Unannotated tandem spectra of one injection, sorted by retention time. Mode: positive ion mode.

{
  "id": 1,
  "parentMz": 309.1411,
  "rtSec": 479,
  "mz_array": [56.968, 70.069, 73.031, 84.047, 86.100, 117.036, 177.036, 206.092, 263.096],
  "intensity_array": [0.16, 1.00, 0.36, 0.95, 0.39, 0.34, 0.14, 0.60, 0.17]
}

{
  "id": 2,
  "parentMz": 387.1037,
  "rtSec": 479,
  "mz_array": [70.070, 84.043, 84.047, 86.094, 86.978, 98.980, 130.050, 130.996, 136.076, 176.999, 177.017, 213.110, 238.040, 241.082, 295.093, 299.119, 369.165, 387.102],
  "intensity_array": [0.01, 0.05, 0.08, 0.09, 0.01, 0.01, 0.05, 0.10, 0.10, 0.07, 0.06, 0.14, 0.09, 0.07, 0.07, 0.02, 0.08, 1.00]
}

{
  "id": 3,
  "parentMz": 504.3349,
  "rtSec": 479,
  "mz_array": [72.082, 73.065, 120.080, 136.078, 147.101, 229.105, 230.137, 230.155, 248.153, 262.111, 279.145, 301.130, 325.202, 328.093, 350.159, 459.268, 468.158, 487.216],
  "intensity_array": [0.19, 0.16, 0.08, 0.16, 1.00, 0.14, 0.21, 0.14, 0.14, 0.37, 0.23, 0.16, 0.08, 0.17, 0.09, 0.59, 0.30, 0.25]
}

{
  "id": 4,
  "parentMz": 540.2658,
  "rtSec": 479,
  "mz_array": [86.095, 147.050, 157.133, 185.128, 209.090, 252.141, 332.191, 346.089, 365.202, 365.218, 376.245, 393.127, 393.202, 393.222, 394.288, 428.142, 522.210, 522.250],
  "intensity_array": [0.20, 0.15, 0.54, 0.13, 0.31, 0.22, 0.22, 0.11, 0.74, 1.00, 0.12, 0.18, 0.31, 0.31, 0.24, 0.25, 0.21, 0.14]
}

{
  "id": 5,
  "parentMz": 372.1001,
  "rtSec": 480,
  "mz_array": [73.049, 74.047, 130.086, 140.066, 144.105, 191.000, 192.972, 222.929, 223.941, 250.001, 250.972, 251.970, 266.019, 267.001, 268.004, 282.044, 328.103, 356.073],
  "intensity_array": [0.41, 0.16, 0.16, 0.20, 0.12, 0.09, 0.07, 0.13, 0.10, 0.13, 0.47, 0.62, 0.29, 0.68, 1.00, 0.20, 0.28, 0.27]
}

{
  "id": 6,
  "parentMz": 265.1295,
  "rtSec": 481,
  "mz_array": [55.058, 70.071, 73.064, 79.060, 101.062, 120.082, 124.052, 137.047, 151.057, 151.065, 163.082, 212.999],
  "intensity_array": [0.08, 0.27, 0.68, 0.19, 0.32, 0.35, 0.30, 1.00, 0.72, 0.20, 0.14, 0.31]
}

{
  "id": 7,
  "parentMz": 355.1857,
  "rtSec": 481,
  "mz_array": [70.067, 73.050, 97.031, 126.055, 165.067, 166.132, 194.112, 211.149, 212.131, 250.965, 253.110, 266.980, 267.007, 309.119, 309.180, 319.161, 337.193, 355.183],
  "intensity_array": [0.16, 0.18, 0.11, 0.10, 0.12, 0.09, 0.14, 0.36, 0.36, 0.25, 0.14, 0.22, 0.22, 0.20, 0.90, 1.00, 0.16, 0.92]
}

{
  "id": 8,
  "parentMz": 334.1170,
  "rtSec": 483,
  "mz_array": [56.969, 70.068, 84.046, 103.053, 116.069, 120.082, 124.043, 140.042, 166.087, 170.049, 180.075, 188.065, 191.116, 196.101, 214.077, 242.069, 260.083, 262.101],
  "intensity_array": [0.17, 0.13, 0.14, 0.10, 0.26, 1.00, 0.10, 0.11, 0.13, 0.83, 0.11, 0.09, 0.26, 0.09, 0.30, 0.63, 0.18, 0.11]
}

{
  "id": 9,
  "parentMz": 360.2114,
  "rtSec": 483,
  "mz_array": [55.060, 70.068, 72.083, 84.045, 86.098, 102.057, 116.074, 120.082, 132.100, 183.115, 197.129, 201.124, 213.123, 217.137, 229.119, 243.134, 261.144, 263.140],
  "intensity_array": [0.08, 0.53, 0.71, 0.27, 0.26, 0.15, 0.06, 0.09, 0.18, 0.09, 0.40, 1.00, 0.12, 0.21, 0.58, 0.62, 0.11, 0.64]
}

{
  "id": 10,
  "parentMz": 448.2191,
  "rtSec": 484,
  "mz_array": [70.068, 116.073, 127.086, 141.060, 155.083, 186.093, 240.099, 263.138, 283.148, 316.096, 316.153, 320.131, 320.159, 346.124, 377.178, 387.154, 430.216, 448.215],
  "intensity_array": [0.44, 0.06, 0.18, 0.05, 0.20, 0.06, 0.16, 1.00, 0.07, 0.05, 0.06, 0.05, 0.42, 0.05, 0.07, 0.21, 0.18, 0.52]
}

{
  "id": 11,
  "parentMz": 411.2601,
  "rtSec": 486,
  "mz_array": [70.067, 72.083, 98.063, 116.070, 169.133, 197.127, 215.132, 215.147, 296.195, 312.176, 312.191, 411.259],
  "intensity_array": [0.38, 0.14, 0.05, 0.16, 0.83, 1.00, 0.06, 0.04, 0.42, 0.05, 0.12, 0.65]
}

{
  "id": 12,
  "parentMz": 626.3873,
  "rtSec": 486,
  "mz_array": [70.067, 72.084, 141.103, 169.095, 185.163, 213.157, 240.133, 244.130, 312.228, 315.171, 355.254, 383.240, 383.265, 423.138, 423.236, 497.143, 551.329, 626.392],
  "intensity_array": [0.13, 0.09, 0.11, 0.20, 0.32, 0.35, 0.07, 0.77, 0.32, 0.29, 0.06, 0.06, 0.43, 0.08, 0.08, 0.12, 0.09, 1.00]
}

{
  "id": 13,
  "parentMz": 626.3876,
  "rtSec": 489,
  "mz_array": [70.068, 72.087, 143.123, 169.096, 169.101, 185.165, 213.154, 213.165, 244.130, 270.169, 270.185, 312.231, 315.166, 383.253, 383.269, 430.059, 626.381],
  "intensity_array": [0.15, 0.12, 0.05, 0.15, 0.05, 0.45, 0.09, 0.45, 1.00, 0.10, 0.06, 0.50, 0.47, 0.25, 0.15, 0.08, 0.24]
}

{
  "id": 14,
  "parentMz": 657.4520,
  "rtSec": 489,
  "mz_array": [70.066, 147.078, 169.132, 197.130, 243.129, 244.130, 245.124, 245.134, 328.225, 329.226, 330.226, 385.246, 493.240, 577.212, 639.356],
  "intensity_array": [0.09, 0.12, 0.27, 0.26, 0.04, 0.39, 0.10, 0.19, 1.00, 0.05, 0.06, 0.05, 0.04, 0.05, 0.05]
}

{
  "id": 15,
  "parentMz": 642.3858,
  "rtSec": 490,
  "mz_array": [127.090, 155.082, 185.164, 226.136, 244.133, 245.114, 254.146, 284.206, 325.185, 359.193, 398.187, 430.232, 469.081, 509.356, 537.348, 622.242, 624.277, 624.368],
  "intensity_array": [0.07, 0.16, 0.16, 0.18, 0.10, 0.10, 0.32, 0.07, 0.19, 1.00, 0.14, 0.24, 0.09, 0.11, 0.31, 0.12, 0.10, 0.12]
}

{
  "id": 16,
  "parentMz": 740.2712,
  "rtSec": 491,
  "mz_array": [177.054, 245.114, 309.103, 319.007, 322.115, 350.192, 372.172, 385.161, 394.026, 441.165, 462.215, 489.241, 509.127, 567.176, 608.270, 650.198, 722.211, 722.277],
  "intensity_array": [0.94, 0.27, 1.00, 0.18, 0.19, 0.13, 0.27, 0.27, 0.21, 0.22, 0.15, 0.31, 0.31, 0.66, 0.26, 0.35, 0.70, 0.09]
}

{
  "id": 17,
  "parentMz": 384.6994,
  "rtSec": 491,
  "mz_array": [70.067, 95.060, 97.993, 124.041, 124.087, 126.022, 144.102, 166.044, 168.071, 173.089, 195.072, 212.060, 225.162, 252.096, 253.145, 272.076, 294.020, 297.124],
  "intensity_array": [0.23, 0.06, 0.20, 0.05, 0.19, 0.13, 0.11, 0.06, 0.55, 0.09, 0.12, 1.00, 0.24, 0.07, 0.19, 0.19, 0.08, 0.25]
}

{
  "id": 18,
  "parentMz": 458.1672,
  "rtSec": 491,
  "mz_array": [86.096, 285.974, 293.117, 440.186],
  "intensity_array": [0.33, 0.40, 0.82, 1.00]
}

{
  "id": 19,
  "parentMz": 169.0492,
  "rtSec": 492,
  "mz_array": [51.026, 53.042, 79.056, 81.035, 109.030, 115.053],
  "intensity_array": [0.09, 0.52, 0.11, 1.00, 0.52, 0.13]
}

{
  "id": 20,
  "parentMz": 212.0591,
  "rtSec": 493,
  "mz_array": [56.970, 57.074, 70.063, 81.961, 97.993, 108.014, 122.027, 124.996, 154.067, 166.059],
  "intensity_array": [0.13, 0.06, 0.10, 0.47, 1.00, 0.13, 0.05, 0.05, 0.08, 0.16]
}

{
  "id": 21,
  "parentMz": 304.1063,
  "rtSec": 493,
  "mz_array": [81.959, 82.980, 86.099, 97.992, 111.121, 122.030, 157.079, 166.045, 168.070, 199.172, 212.057, 212.123, 230.067, 244.077, 286.159, 304.104],
  "intensity_array": [0.08, 0.04, 0.11, 0.82, 0.05, 0.11, 0.08, 0.17, 0.57, 0.07, 1.00, 0.05, 0.11, 0.11, 0.08, 0.30]
}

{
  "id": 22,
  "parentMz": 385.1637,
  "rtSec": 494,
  "mz_array": [97.992, 166.054, 168.070, 181.098, 212.060, 230.067, 297.149, 385.164],
  "intensity_array": [0.33, 0.11, 0.35, 0.04, 1.00, 0.09, 0.08, 0.52]
}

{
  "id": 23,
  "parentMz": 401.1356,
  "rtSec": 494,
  "mz_array": [86.096, 113.964, 172.999, 182.025, 186.058, 199.051, 200.041, 241.063, 243.077, 309.125, 311.139, 313.123, 313.160, 315.129, 355.137, 357.144, 359.130, 401.139],
  "intensity_array": [0.10, 0.40, 0.10, 0.13, 0.18, 0.23, 0.09, 0.48, 1.00, 0.17, 0.57, 0.25, 0.24, 0.09, 0.09, 0.13, 0.25, 0.36]
}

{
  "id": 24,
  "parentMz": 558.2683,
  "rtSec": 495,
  "mz_array": [168.069, 212.060, 230.069, 272.079, 297.150, 385.164],
  "intensity_array": [0.13, 0.58, 0.06, 0.06, 0.09, 1.00]
}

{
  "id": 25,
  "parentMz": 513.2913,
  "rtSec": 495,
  "mz_array": [70.067, 84.045, 86.098, 132.102, 181.097, 209.091, 229.149, 229.159, 276.168, 294.173, 311.147, 322.186, 340.077, 340.187],
  "intensity_array": [0.34, 0.05, 0.25, 0.65, 0.90, 0.93, 0.04, 0.07, 0.04, 0.06, 0.04, 0.07, 0.04, 1.00]
}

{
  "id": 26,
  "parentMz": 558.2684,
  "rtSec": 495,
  "mz_array": [168.068, 212.059, 230.067, 272.078, 297.144, 343.153, 385.162],
  "intensity_array": [0.14, 0.60, 0.06, 0.04, 0.09, 0.04, 1.00]
}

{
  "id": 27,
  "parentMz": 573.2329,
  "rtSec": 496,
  "mz_array": [173.000, 183.035, 197.037, 199.018, 199.052, 241.064, 242.068, 267.076, 267.113, 267.124, 268.121, 269.097, 310.135, 313.089, 313.111, 313.128, 328.139, 400.129],
  "intensity_array": [0.09, 0.07, 0.05, 0.08, 0.18, 0.27, 0.20, 0.10, 0.04, 0.05, 0.06, 0.17, 1.00, 0.16, 0.06, 0.14, 0.07, 0.83]
}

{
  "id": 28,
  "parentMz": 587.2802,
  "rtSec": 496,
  "mz_array": [230.089, 249.085, 316.173, 344.154, 362.168, 413.209, 414.099, 414.107, 441.212, 459.222, 542.256, 543.249, 569.133, 570.259, 587.279],
  "intensity_array": [0.01, 0.01, 0.05, 0.01, 0.08, 0.01, 0.02, 0.02, 0.01, 0.27, 0.26, 0.02, 0.01, 0.07, 1.00]
}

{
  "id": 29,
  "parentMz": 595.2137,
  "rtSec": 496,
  "mz_array": [221.015, 250.011, 255.113, 268.025, 309.054, 335.063, 368.193, 377.129, 378.104, 378.121, 385.180, 405.113, 422.110, 422.125, 422.153, 423.120, 577.232, 595.211],
  "intensity_array": [0.06, 0.18, 0.14, 0.26, 0.24, 0.44, 0.19, 0.08, 0.06, 0.48, 0.07, 0.07, 0.21, 0.07, 0.12, 1.00, 0.06, 0.39]
}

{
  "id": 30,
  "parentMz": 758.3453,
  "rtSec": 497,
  "mz_array": [223.052, 226.118, 241.080, 257.129, 337.153, 354.184, 385.185, 482.227, 483.219, 500.248, 593.244, 593.265, 593.285, 612.294, 740.330, 741.278, 741.340, 758.341],
  "intensity_array": [0.09, 0.15, 0.10, 0.10, 0.11, 0.25, 0.11, 0.09, 0.09, 0.46, 0.10, 0.15, 0.12, 0.25, 0.15, 0.09, 0.14, 1.00]
}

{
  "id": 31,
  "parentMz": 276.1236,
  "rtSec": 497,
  "mz_array": [56.967, 70.067, 86.101, 97.991, 102.015, 122.031, 124.008, 128.098, 136.003, 153.028, 166.053, 168.075, 212.049, 212.062, 219.045, 246.050, 247.038, 267.098],
  "intensity_array": [0.33, 1.00, 0.22, 0.99, 0.19, 0.21, 0.56, 0.16, 0.89, 0.24, 0.74, 0.19, 0.21, 0.83, 0.43, 0.23, 0.41, 0.39]
}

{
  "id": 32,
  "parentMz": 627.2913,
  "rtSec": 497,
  "mz_array": [168.074, 196.101, 212.061, 213.152, 245.113, 245.124, 272.166, 275.104, 312.218, 385.167, 454.056, 454.118, 454.174, 454.209, 465.181, 627.288],
  "intensity_array": [0.13, 0.04, 0.50, 0.20, 0.12, 0.05, 0.05, 0.07, 0.12, 1.00, 0.06, 0.08, 0.24, 0.28, 0.06, 0.09]
}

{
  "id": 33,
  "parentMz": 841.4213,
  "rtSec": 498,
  "mz_array": [226.116, 243.147, 244.130, 245.123, 337.154, 354.179, 391.196, 451.216, 470.232, 488.247, 597.252, 598.292, 616.288, 806.377, 823.342, 824.362, 824.393, 841.414],
  "intensity_array": [0.05, 0.02, 0.10, 0.02, 0.01, 0.08, 0.02, 0.02, 0.02, 0.08, 0.02, 0.10, 0.01, 0.01, 0.02, 0.01, 0.02, 1.00]
}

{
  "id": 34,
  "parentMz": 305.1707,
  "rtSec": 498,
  "mz_array": [72.082, 86.061, 86.096, 97.996, 98.063, 132.058, 132.071, 132.104, 142.052, 168.073, 169.071, 212.056, 213.055, 213.061, 221.990],
  "intensity_array": [0.11, 0.38, 1.00, 0.06, 0.07, 0.06, 0.06, 0.64, 0.07, 0.07, 0.15, 0.10, 0.05, 0.14, 0.17]
}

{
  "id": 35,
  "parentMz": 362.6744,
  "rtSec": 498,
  "mz_array": [70.067, 86.098, 97.995, 128.107, 132.101, 168.061, 174.115, 209.083, 212.058, 219.042, 221.104, 231.064, 246.050, 247.038, 249.084, 265.147, 267.099, 343.156],
  "intensity_array": [0.23, 0.38, 0.13, 0.16, 0.20, 0.23, 0.13, 0.25, 0.37, 0.15, 0.13, 0.19, 0.17, 0.40, 1.00, 0.34, 0.33, 0.19]
}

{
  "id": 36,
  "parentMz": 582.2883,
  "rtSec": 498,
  "mz_array": [169.062, 181.098, 186.088, 207.092, 209.088, 244.120, 283.138, 322.136, 339.165, 356.181, 363.125, 363.149, 374.192, 394.170, 408.155, 409.144, 451.185, 564.268],
  "intensity_array": [0.40, 0.34, 0.38, 0.36, 0.34, 0.39, 0.57, 0.45, 0.41, 0.29, 0.27, 0.37, 0.32, 1.00, 0.40, 0.91, 0.89, 0.47]
}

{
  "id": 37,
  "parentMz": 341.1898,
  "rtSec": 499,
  "mz_array": [69.073, 70.066, 71.070, 73.066, 84.046, 85.048, 86.098, 87.100, 132.101, 133.105, 152.062, 181.097, 182.100, 183.110, 209.089, 210.091, 229.154, 230.154],
  "intensity_array": [0.04, 1.00, 0.43, 0.06, 0.41, 0.16, 0.33, 0.17, 0.13, 0.11, 0.05, 0.61, 0.66, 0.13, 0.25, 0.36, 0.07, 0.09]
}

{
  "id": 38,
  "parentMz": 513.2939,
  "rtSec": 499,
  "mz_array": [70.068, 84.046, 86.098, 127.086, 132.103, 155.090, 171.107, 181.097, 187.107, 209.091, 214.111, 229.157, 244.130, 340.184, 357.211, 396.209, 495.275, 495.298],
  "intensity_array": [0.26, 0.08, 0.19, 0.07, 0.56, 0.05, 0.05, 0.83, 0.28, 0.81, 0.05, 0.13, 0.22, 1.00, 0.09, 0.06, 0.05, 0.13]
}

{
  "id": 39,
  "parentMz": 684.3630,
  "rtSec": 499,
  "mz_array": [147.061, 226.122, 240.149, 341.001, 341.023, 344.157, 345.138, 345.172, 355.084, 362.162, 363.190, 429.105, 454.215, 585.287, 585.315, 624.224, 682.154, 684.366],
  "intensity_array": [0.02, 0.03, 0.02, 0.03, 0.02, 0.06, 0.02, 0.04, 0.04, 0.03, 0.04, 0.18, 0.04, 0.06, 0.08, 0.03, 0.03, 1.00]
}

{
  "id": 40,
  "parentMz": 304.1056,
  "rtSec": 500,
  "mz_array": [69.042, 97.992, 120.079, 130.010, 166.052, 168.070, 173.090, 208.093, 212.059, 230.068],
  "intensity_array": [0.04, 0.49, 0.04, 0.04, 0.30, 0.36, 0.05, 0.07, 1.00, 0.12]
}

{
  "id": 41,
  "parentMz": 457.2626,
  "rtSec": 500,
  "mz_array": [70.069, 72.085, 86.098, 110.064, 132.099, 181.098, 183.146, 193.092, 209.094, 211.138, 229.121, 237.048, 284.079, 324.234, 340.176, 340.196, 439.122, 457.258],
  "intensity_array": [1.00, 0.26, 0.28, 0.06, 0.56, 0.79, 1.00, 0.09, 0.53, 0.13, 0.28, 0.38, 0.41, 0.22, 0.23, 0.45, 0.13, 0.79]
}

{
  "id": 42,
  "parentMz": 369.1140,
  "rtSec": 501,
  "mz_array": [130.063, 196.094, 369.112],
  "intensity_array": [0.05, 1.00, 0.40]
}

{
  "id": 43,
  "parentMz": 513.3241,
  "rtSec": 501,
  "mz_array": [70.067, 86.098, 127.085, 132.103, 143.121, 155.083, 181.096, 187.110, 209.095, 224.182, 228.130, 244.128, 299.196, 340.185, 340.204, 357.213, 414.226, 495.293],
  "intensity_array": [0.37, 0.22, 0.19, 0.36, 0.13, 0.34, 0.43, 1.00, 0.31, 0.13, 0.11, 0.95, 0.11, 0.29, 0.09, 0.25, 0.19, 0.38]
}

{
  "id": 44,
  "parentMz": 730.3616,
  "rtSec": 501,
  "mz_array": [185.085, 227.063, 340.174, 445.164, 486.213, 537.251],
  "intensity_array": [0.20, 0.87, 0.80, 0.91, 0.95, 1.00]
}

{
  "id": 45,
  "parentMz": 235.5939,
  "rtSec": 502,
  "mz_array": [56.967, 57.073, 70.062, 70.069, 72.938, 84.047, 118.055, 130.063, 134.892, 179.108, 191.085],
  "intensity_array": [0.45, 1.00, 0.10, 0.30, 0.93, 0.11, 0.39, 0.14, 0.42, 0.32, 0.17]
}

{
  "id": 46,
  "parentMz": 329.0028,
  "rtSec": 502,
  "mz_array": [87.101, 98.986, 110.973, 120.083, 142.050, 143.075, 174.998, 196.137, 283.080],
  "intensity_array": [0.17, 1.00, 0.05, 0.10, 0.16, 0.16, 0.12, 0.06, 0.15]
}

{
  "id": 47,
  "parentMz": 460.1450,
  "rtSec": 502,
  "mz_array": [84.079, 117.032, 145.028, 149.067, 152.056, 177.054, 178.078, 202.085, 220.079, 266.076, 266.093, 284.098, 369.136, 442.111, 442.129],
  "intensity_array": [0.04, 0.10, 0.54, 0.10, 0.15, 1.00, 0.05, 0.05, 0.24, 0.06, 0.17, 0.38, 0.09, 0.05, 0.26]
}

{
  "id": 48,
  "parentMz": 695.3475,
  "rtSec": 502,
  "mz_array": [70.071, 147.079, 183.142, 184.154, 226.113, 240.109, 244.126, 245.117, 245.136, 246.119, 337.155, 338.158, 422.233, 450.252, 451.236, 553.184, 695.340],
  "intensity_array": [0.13, 0.06, 0.19, 0.28, 0.15, 0.12, 0.18, 1.00, 0.18, 0.24, 0.09, 0.28, 0.05, 0.16, 0.49, 0.18, 0.30]
}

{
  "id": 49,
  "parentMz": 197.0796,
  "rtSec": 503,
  "mz_array": [55.061, 70.067, 72.079, 77.042, 98.063, 105.033, 136.935, 137.054, 169.140, 182.055],
  "intensity_array": [0.05, 0.80, 0.06, 0.35, 0.44, 0.26, 0.26, 0.09, 1.00, 0.20]
}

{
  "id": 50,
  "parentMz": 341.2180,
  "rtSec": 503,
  "mz_array": [70.067, 71.070, 72.084, 84.046, 86.098, 87.100, 152.060, 165.067, 181.097, 182.080, 182.103, 183.115, 202.077, 209.088, 210.095, 211.111, 265.062, 295.099],
  "intensity_array": [0.61, 0.39, 0.25, 0.43, 1.00, 0.24, 0.38, 0.32, 0.55, 0.15, 0.58, 0.31, 0.26, 0.18, 0.39, 0.33, 0.22, 0.54]
}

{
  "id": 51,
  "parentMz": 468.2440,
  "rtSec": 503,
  "mz_array": [70.069, 84.044, 86.098, 101.072, 116.074, 173.090, 181.094, 181.128, 197.127, 225.122, 226.115, 227.102, 244.128, 276.133, 303.149, 318.143, 321.169, 353.184],
  "intensity_array": [0.12, 0.18, 0.12, 0.19, 0.14, 0.26, 0.05, 0.05, 0.37, 0.36, 0.32, 0.41, 0.09, 0.12, 0.04, 0.06, 0.09, 1.00]
}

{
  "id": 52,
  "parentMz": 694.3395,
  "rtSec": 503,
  "mz_array": [70.069, 147.073, 183.152, 217.131, 227.097, 240.102, 244.130, 245.113, 309.161, 405.217, 422.229, 422.256, 450.227, 454.236, 454.277, 455.229, 648.206],
  "intensity_array": [0.20, 0.27, 0.40, 0.07, 0.05, 0.21, 0.64, 1.00, 0.13, 0.18, 0.23, 0.09, 0.30, 0.06, 0.10, 0.16, 0.08]
}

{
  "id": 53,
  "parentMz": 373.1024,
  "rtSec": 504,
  "mz_array": [70.071, 73.048, 77.042, 105.035, 133.015, 141.020, 151.041, 179.069, 197.086, 250.965, 252.964, 267.000, 267.027, 268.993, 281.052, 283.058, 286.996, 357.064],
  "intensity_array": [0.15, 0.34, 0.10, 0.58, 0.18, 0.19, 0.10, 0.54, 0.33, 0.48, 0.45, 0.29, 0.23, 1.00, 0.12, 0.28, 0.10, 0.50]
}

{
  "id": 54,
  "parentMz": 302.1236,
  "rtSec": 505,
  "mz_array": [121.068, 144.103, 145.102, 154.067, 160.047, 161.059, 175.074, 179.067, 196.089, 203.063, 221.080, 256.135, 267.082],
  "intensity_array": [0.04, 0.12, 0.04, 0.06, 0.04, 1.00, 0.09, 0.25, 0.05, 0.10, 0.18, 0.05, 0.05]
}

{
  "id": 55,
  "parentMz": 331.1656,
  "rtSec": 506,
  "mz_array": [70.067, 91.058, 98.985, 135.065, 147.044, 153.102, 165.023, 170.072, 182.084, 188.097, 206.113, 224.102, 244.176, 267.167, 285.148, 285.160, 313.152, 331.165],
  "intensity_array": [0.29, 0.11, 0.11, 0.54, 0.33, 0.10, 0.08, 0.08, 0.16, 0.09, 1.00, 0.10, 0.10, 0.10, 0.31, 0.22, 0.11, 0.61]
}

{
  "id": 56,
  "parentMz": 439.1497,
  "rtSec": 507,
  "mz_array": [213.123, 231.094, 274.125, 286.109, 301.133, 303.156, 307.102, 319.106, 331.148, 333.126, 335.109, 347.132, 361.117, 375.151, 393.155, 421.125, 421.136, 439.152],
  "intensity_array": [0.10, 0.04, 0.03, 0.04, 0.03, 0.04, 0.03, 0.07, 0.03, 0.04, 0.03, 0.02, 0.06, 0.04, 0.04, 0.11, 0.03, 1.00]
}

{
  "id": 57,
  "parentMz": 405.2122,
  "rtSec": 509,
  "mz_array": [70.068, 72.081, 84.044, 86.099, 119.046, 136.065, 136.075, 149.022, 166.085, 219.133, 227.113, 247.112, 263.133, 307.129],
  "intensity_array": [0.69, 0.08, 0.29, 0.70, 0.05, 0.11, 0.51, 0.06, 0.24, 0.14, 0.07, 0.32, 1.00, 0.08]
}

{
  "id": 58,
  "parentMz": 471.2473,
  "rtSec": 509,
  "mz_array": [70.067, 84.047, 86.098, 116.071, 147.077, 148.062, 181.095, 199.181, 209.092, 215.132, 227.102, 227.175, 243.133, 245.113, 261.144, 296.192, 356.215],
  "intensity_array": [0.12, 0.08, 0.44, 0.20, 0.06, 0.12, 0.11, 0.77, 0.04, 0.07, 1.00, 0.56, 0.16, 0.16, 0.13, 0.05, 0.50]
}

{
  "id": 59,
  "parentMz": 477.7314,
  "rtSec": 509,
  "mz_array": [70.066, 72.078, 130.045, 136.076, 147.074, 181.095, 235.144, 244.132, 263.148, 268.127, 270.148, 331.172, 381.189, 435.189],
  "intensity_array": [0.44, 0.06, 0.11, 1.00, 0.21, 0.15, 0.51, 0.90, 0.30, 0.40, 0.07, 0.12, 0.04, 0.14]
}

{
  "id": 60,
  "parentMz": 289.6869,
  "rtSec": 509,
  "mz_array": [69.072, 70.069, 72.085, 86.100, 93.041, 110.075, 121.033, 144.097, 156.077, 169.057, 169.123, 169.132, 183.056, 197.127, 203.118, 207.072, 233.146, 269.170],
  "intensity_array": [0.14, 0.76, 0.27, 0.55, 0.09, 0.70, 0.05, 0.05, 1.00, 0.09, 0.09, 0.10, 0.06, 0.13, 0.10, 0.13, 0.10, 0.19]
}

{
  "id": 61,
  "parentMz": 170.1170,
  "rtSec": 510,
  "mz_array": [53.043, 55.058, 55.940, 56.968, 79.056, 84.045, 85.033, 170.115],
  "intensity_array": [0.04, 0.51, 0.11, 0.12, 0.23, 0.09, 0.09, 1.00]
}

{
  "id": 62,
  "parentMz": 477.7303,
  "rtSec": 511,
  "mz_array": [70.064, 72.085, 130.047, 136.064, 136.076, 147.077, 181.102, 227.110, 235.143, 244.129, 263.137],
  "intensity_array": [0.17, 0.05, 0.10, 0.10, 0.58, 0.07, 0.19, 0.17, 0.26, 1.00, 0.30]
}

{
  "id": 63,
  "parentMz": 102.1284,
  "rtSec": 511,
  "mz_array": [58.067, 60.991, 72.080, 74.093],
  "intensity_array": [1.00, 0.48, 0.05, 0.28]
}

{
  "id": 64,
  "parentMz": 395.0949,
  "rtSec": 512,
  "mz_array": [70.066, 86.100, 208.124, 219.055, 219.068, 227.068, 395.092],
  "intensity_array": [0.02, 0.10, 0.02, 0.04, 0.11, 0.02, 1.00]
}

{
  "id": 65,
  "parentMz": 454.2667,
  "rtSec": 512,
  "mz_array": [70.067, 115.088, 116.073, 129.067, 196.144, 197.128, 198.125, 214.161, 226.119, 229.151, 242.150, 321.193, 339.202, 357.201, 454.261],
  "intensity_array": [0.23, 0.08, 0.05, 0.06, 0.06, 0.07, 0.20, 0.06, 1.00, 0.11, 0.04, 0.07, 0.53, 0.04, 0.53]
}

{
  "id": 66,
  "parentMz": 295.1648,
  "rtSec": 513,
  "mz_array": [86.095, 91.056, 119.051, 132.099, 136.075, 137.116, 153.957, 199.017, 226.133, 249.116, 249.131, 295.167],
  "intensity_array": [0.06, 0.35, 0.21, 0.06, 1.00, 0.07, 0.11, 0.05, 0.06, 0.04, 0.06, 0.09]
}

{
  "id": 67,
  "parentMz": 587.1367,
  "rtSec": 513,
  "mz_array": [245.107, 362.168, 437.104, 441.205, 459.222, 461.101, 467.089, 479.097, 497.108, 527.119, 533.111, 542.261, 551.114, 551.136, 569.110, 569.134, 570.244, 587.133],
  "intensity_array": [0.03, 0.04, 0.03, 0.03, 0.13, 0.03, 0.05, 0.10, 0.11, 0.11, 0.13, 0.19, 0.07, 0.08, 0.24, 0.27, 0.06, 1.00]
}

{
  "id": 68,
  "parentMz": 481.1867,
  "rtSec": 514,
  "mz_array": [135.040, 137.060, 165.064, 194.076, 222.065, 237.102, 250.059, 253.091, 265.086, 271.101, 285.110, 297.110, 309.109, 315.085, 315.126, 445.135, 451.159, 463.168],
  "intensity_array": [0.11, 1.00, 0.23, 0.17, 0.23, 0.10, 0.10, 0.10, 0.67, 0.13, 0.29, 0.47, 0.11, 0.09, 0.62, 0.10, 0.21, 0.30]
}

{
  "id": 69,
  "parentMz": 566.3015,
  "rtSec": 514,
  "mz_array": [244.129, 295.058, 326.073, 338.077, 349.071, 350.077, 362.069, 374.074, 380.087, 392.086, 410.093, 428.106, 434.093, 482.117, 500.136, 512.129, 530.133, 548.146],
  "intensity_array": [0.25, 0.22, 0.34, 0.26, 0.26, 0.32, 0.22, 0.22, 0.67, 0.64, 0.55, 0.53, 0.30, 0.38, 0.43, 1.00, 0.62, 0.54]
}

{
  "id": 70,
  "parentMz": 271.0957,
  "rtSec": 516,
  "mz_array": [70.063, 127.058, 139.047, 152.066, 153.073, 155.077, 157.059, 164.062, 165.070, 167.051, 169.070, 181.071, 182.082, 193.061, 207.040, 211.078, 221.052, 225.098],
  "intensity_array": [0.12, 0.13, 0.30, 0.32, 0.30, 0.21, 0.21, 0.27, 1.00, 0.18, 0.11, 0.27, 0.23, 0.16, 0.16, 0.23, 0.25, 0.43]
}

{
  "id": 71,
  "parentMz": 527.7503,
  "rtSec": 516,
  "mz_array": [70.070, 158.097, 169.093, 215.139, 279.136, 280.146, 293.083, 371.136, 389.127, 390.134, 472.186, 517.220],
  "intensity_array": [0.16, 0.11, 0.14, 0.12, 1.00, 0.09, 0.19, 0.16, 0.16, 0.11, 0.12, 0.06]
}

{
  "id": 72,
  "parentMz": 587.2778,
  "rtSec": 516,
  "mz_array": [203.080, 212.144, 316.160, 344.164, 362.163, 393.172, 413.215, 441.207, 459.219, 479.096, 497.092, 527.124, 542.254, 551.126, 569.102, 569.135, 570.245, 587.275],
  "intensity_array": [0.02, 0.02, 0.02, 0.03, 0.09, 0.01, 0.02, 0.05, 0.20, 0.01, 0.03, 0.04, 0.23, 0.02, 0.10, 0.04, 0.08, 1.00]
}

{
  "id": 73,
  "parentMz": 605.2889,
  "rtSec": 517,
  "mz_array": [158.099, 213.133, 234.110, 242.141, 252.111, 266.100, 334.171, 362.171, 363.127, 363.161, 380.156, 380.173, 477.204, 477.229, 560.240, 560.280, 588.269, 605.283],
  "intensity_array": [0.02, 0.02, 0.04, 0.04, 0.02, 0.02, 0.09, 0.03, 0.02, 0.02, 0.02, 0.05, 0.02, 0.14, 0.03, 0.16, 0.10, 1.00]
}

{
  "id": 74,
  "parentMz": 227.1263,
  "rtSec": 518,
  "mz_array": [67.053, 72.938, 77.043, 79.057, 86.098, 91.053, 107.007, 107.049, 127.055, 131.087, 135.047, 136.100, 149.093, 153.057, 154.066, 155.085, 181.075, 191.103],
  "intensity_array": [0.10, 0.10, 0.12, 0.30, 0.20, 0.11, 0.10, 0.10, 0.11, 0.22, 0.08, 0.11, 0.15, 0.13, 0.53, 0.12, 1.00, 0.20]
}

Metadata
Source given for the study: vinegar
MS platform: Agilent 5977B,  TripleTOF5600
Run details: material: commercial vinegar
Study: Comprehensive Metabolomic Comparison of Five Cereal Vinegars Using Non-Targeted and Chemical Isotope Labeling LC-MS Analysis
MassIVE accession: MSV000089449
